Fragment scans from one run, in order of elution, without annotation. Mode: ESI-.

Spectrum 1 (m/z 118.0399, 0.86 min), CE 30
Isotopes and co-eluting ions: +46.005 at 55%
m/z	Height [%]
118.0398	100
100.9250	55
91.0287	44
107.0141	9

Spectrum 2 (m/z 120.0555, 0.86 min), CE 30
m/z	Height [%]
120.0556	100
114.8952	5
75.9287	4

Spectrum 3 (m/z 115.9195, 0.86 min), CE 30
m/z	Height [%]
115.9196	100
89.0131	77
99.9245	42
86.9953	9
98.8552	8

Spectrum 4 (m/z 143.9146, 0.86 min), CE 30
m/z	Height [%]
99.9246	100
143.9146	12

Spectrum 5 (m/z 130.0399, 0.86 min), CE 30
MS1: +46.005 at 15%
m/z	Height [%]
130.0400	100
89.0131	30
101.9736	14
113.1763	13
109.2708	13
95.1822	11

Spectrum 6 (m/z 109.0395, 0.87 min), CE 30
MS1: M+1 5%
m/z	Height [%]
109.0395	100
82.0284	19
87.0694	9
80.0132	9
91.9887	9

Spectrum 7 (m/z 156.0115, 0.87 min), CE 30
m/z	Height [%]
156.0115	100
92.0494	41
129.0449	2
78.9717	2

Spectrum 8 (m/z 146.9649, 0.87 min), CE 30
m/z	Height [%]
71.6219	100
93.0407	89

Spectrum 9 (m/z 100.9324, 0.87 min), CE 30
m/z	Height [%]
100.9323	100
99.9246	69
100.9247	14
101.0595	2
100.9663	2

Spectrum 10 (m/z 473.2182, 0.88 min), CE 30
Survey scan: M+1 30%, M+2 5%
m/z	Height [%]
280.0003	100
220.7714	98
216.1816	81
152.0874	79
295.3192	73
197.0923	72

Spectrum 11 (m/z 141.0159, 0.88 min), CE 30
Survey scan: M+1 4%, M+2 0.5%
m/z	Height [%]
141.0195	100
95.8608	20
114.9832	18

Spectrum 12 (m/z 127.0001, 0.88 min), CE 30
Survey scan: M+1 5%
m/z	Height [%]
125.3083	100
104.0094	73

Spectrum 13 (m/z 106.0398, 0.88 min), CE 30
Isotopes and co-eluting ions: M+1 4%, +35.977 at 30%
m/z	Height [%]
106.0399	100
94.0804	3
92.9306	3
72.0443	3

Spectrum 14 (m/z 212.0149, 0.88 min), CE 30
m/z	Height [%]
148.1122	100
146.0966	44
141.0005	32
92.0493	29
136.0426	21
156.0114	19
134.0268	6

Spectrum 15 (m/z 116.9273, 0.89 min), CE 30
m/z	Height [%]
116.9272	100
99.9246	22
90.0081	2

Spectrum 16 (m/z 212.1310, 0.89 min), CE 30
m/z	Height [%]
148.1122	100
146.0965	43
141.0005	29
92.0494	26
156.0114	17
136.0426	17
134.0268	6

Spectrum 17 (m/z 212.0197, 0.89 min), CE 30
m/z	Height [%]
148.1122	100
146.0965	48
141.0004	29
92.0494	28
156.0117	20
136.0427	20

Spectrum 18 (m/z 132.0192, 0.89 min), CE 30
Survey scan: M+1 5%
m/z	Height [%]
77.0129	100
91.0287	49
107.2404	25

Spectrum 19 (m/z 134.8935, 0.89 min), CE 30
m/z	Height [%]
134.8936	100
99.9249	2
86.0532	1

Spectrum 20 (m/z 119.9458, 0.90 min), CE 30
m/z	Height [%]
120.0555	100
119.9235	12
120.0191	10
119.9472	5

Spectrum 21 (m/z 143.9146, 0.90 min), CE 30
m/z	Height [%]
99.9246	100
143.9147	9

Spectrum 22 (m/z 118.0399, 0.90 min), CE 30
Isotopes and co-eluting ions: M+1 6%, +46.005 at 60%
m/z	Height [%]
118.0398	100
100.9246	56
91.0289	50

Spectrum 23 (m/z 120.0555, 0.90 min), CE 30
m/z	Height [%]
120.0554	100
94.9459	6

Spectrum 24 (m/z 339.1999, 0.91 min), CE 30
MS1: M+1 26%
m/z	Height [%]
339.1999	100
174.9918	3
183.0107	3
92.9269	2
220.7567	1
118.8471	1
188.9708	1
290.0717	1

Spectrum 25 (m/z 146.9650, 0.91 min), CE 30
m/z	Height [%]
89.7449	100
101.9636	100

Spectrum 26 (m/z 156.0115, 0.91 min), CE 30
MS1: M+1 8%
m/z	Height [%]
156.0115	100
92.0493	37
129.0446	2
79.9798	2

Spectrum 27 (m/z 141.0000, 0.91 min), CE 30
m/z	Height [%]
86.0916	100
119.0662	86

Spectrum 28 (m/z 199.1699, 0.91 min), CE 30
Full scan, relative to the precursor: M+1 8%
m/z	Height [%]
199.1698	100
92.9270	9
116.9275	2
115.9194	1
116.9711	1
99.0537	1
100.9314	1

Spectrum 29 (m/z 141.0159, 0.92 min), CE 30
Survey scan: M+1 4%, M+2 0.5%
m/z	Height [%]
141.0192	100
81.5971	60
84.6378	53
123.1993	50

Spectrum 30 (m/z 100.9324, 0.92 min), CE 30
m/z	Height [%]
100.9323	100
83.8492	2

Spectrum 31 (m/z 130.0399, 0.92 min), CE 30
m/z	Height [%]
130.0399	100
89.0133	57
120.4126	12
80.8331	12
82.0562	11

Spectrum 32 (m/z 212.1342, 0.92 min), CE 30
m/z	Height [%]
148.1122	100
146.0966	43
92.0494	29
141.0005	28
136.0425	21
156.0116	17
134.0269	5

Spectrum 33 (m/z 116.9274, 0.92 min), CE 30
m/z	Height [%]
116.9272	100
99.9246	20
90.0085	2

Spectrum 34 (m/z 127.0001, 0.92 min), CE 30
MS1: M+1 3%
m/z	Height [%]
83.0862	100
106.9120	82
84.8885	81

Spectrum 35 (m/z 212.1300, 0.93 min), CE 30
m/z	Height [%]
148.1122	100
146.0966	43
92.0494	31
141.0005	30
136.0427	23
156.0114	20
134.0268	6

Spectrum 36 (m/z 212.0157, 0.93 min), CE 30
m/z	Height [%]
148.1121	100
146.0966	41
141.0004	28
92.0494	24
136.0429	19
156.0118	18
212.0119	7

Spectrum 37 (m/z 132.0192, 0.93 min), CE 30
m/z	Height [%]
77.0134	100
132.0197	55
91.0289	54

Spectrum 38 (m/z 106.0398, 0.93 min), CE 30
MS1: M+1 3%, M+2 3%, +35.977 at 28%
m/z	Height [%]
106.0398	100
85.6132	3
101.5077	3

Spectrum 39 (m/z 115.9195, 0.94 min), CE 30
m/z	Height [%]
89.0134	100
115.9197	82
99.9245	16
105.1176	11

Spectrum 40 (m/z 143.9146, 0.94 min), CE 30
m/z	Height [%]
99.9246	100
143.9143	12

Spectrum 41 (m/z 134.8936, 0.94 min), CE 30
m/z	Height [%]
134.8936	100
99.9246	2
91.9871	1
108.1412	1

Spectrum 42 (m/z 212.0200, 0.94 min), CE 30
m/z	Height [%]
148.1122	100
146.0965	43
141.0005	29
92.0493	28
156.0117	22
136.0426	22
134.0270	5

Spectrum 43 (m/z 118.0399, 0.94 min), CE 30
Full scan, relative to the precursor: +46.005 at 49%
m/z	Height [%]
118.0400	100
100.9248	59
91.0290	54
113.0993	9
89.0677	9

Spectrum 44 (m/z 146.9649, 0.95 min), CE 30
m/z	Height [%]
109.1686	100

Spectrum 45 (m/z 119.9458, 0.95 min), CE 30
m/z	Height [%]
79.0285	100

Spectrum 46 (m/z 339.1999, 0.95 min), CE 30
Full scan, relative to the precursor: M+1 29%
m/z	Height [%]
339.1999	100
183.0116	3
174.9910	2
219.2269	1
92.9268	1
312.7031	1
85.9893	1
129.0341	1

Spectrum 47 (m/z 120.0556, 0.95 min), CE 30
m/z	Height [%]
120.0557	100
119.9233	29
120.0193	28
119.0481	7

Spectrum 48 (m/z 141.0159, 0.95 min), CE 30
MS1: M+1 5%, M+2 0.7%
m/z	Height [%]
141.0195	100
114.0085	31
93.0665	26
134.9527	24

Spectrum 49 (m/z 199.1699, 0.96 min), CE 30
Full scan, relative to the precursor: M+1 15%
m/z	Height [%]
199.1697	100
92.9270	11
115.9191	2
81.8849	1

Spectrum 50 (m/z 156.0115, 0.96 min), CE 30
m/z	Height [%]
156.0115	100
92.0493	37
129.0446	2

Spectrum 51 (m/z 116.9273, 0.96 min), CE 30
m/z	Height [%]
116.9272	100
99.9245	22
90.0085	2

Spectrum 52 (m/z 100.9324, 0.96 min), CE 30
m/z	Height [%]
100.9322	100
89.0985	2

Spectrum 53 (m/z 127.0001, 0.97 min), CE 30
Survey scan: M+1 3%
m/z	Height [%]
126.9044	100

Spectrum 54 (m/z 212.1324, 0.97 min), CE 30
m/z	Height [%]
148.1121	100
146.0964	43
141.0005	29
92.0493	27
136.0427	21
156.0114	18
134.0268	6

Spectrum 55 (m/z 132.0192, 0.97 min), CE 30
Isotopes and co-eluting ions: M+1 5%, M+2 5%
m/z	Height [%]
77.0132	100
91.0288	63

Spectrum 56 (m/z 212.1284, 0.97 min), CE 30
m/z	Height [%]
148.1122	100
146.0965	44
141.0004	33
92.0493	28
136.0427	23
156.0115	20
134.0269	7

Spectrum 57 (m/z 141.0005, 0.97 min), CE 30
m/z	Height [%]
91.9261	100
90.8875	92

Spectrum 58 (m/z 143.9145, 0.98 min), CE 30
m/z	Height [%]
99.9246	100
143.9141	16

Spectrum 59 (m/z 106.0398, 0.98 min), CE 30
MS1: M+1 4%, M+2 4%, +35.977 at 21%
m/z	Height [%]
106.0399	100
86.9631	3
82.7817	3
100.6427	3

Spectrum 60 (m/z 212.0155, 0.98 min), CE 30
m/z	Height [%]
148.1122	100
146.0966	43
92.0493	27
141.0005	26
136.0427	20
156.0113	17

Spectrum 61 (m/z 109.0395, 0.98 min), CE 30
m/z	Height [%]
109.0394	100
82.0286	63
100.9029	16

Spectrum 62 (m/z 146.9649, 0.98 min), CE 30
m/z	Height [%]
137.4701	100
110.3529	97
94.8327	96

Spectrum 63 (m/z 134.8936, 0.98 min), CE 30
m/z	Height [%]
134.8936	100
99.9246	2
129.1694	1

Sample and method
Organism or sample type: Homo sapiens
Instrument: Thermo Q Exactive HF hybrid Orbitrap
Preparation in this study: Cells extracted with methanol/MTBE; reversed-phase CSH C18 UHPLC with Q Exactive HF Orbitrap, positive and negative ESI; MS-DIAL processing.
Mass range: lowmz
Method: reversed phase C18, negative mode
Material: iPSC-derived cardiomyocytes
Genotype: wild type
Time: 12 days
Treatment: fatty acid supplementation
Dataset: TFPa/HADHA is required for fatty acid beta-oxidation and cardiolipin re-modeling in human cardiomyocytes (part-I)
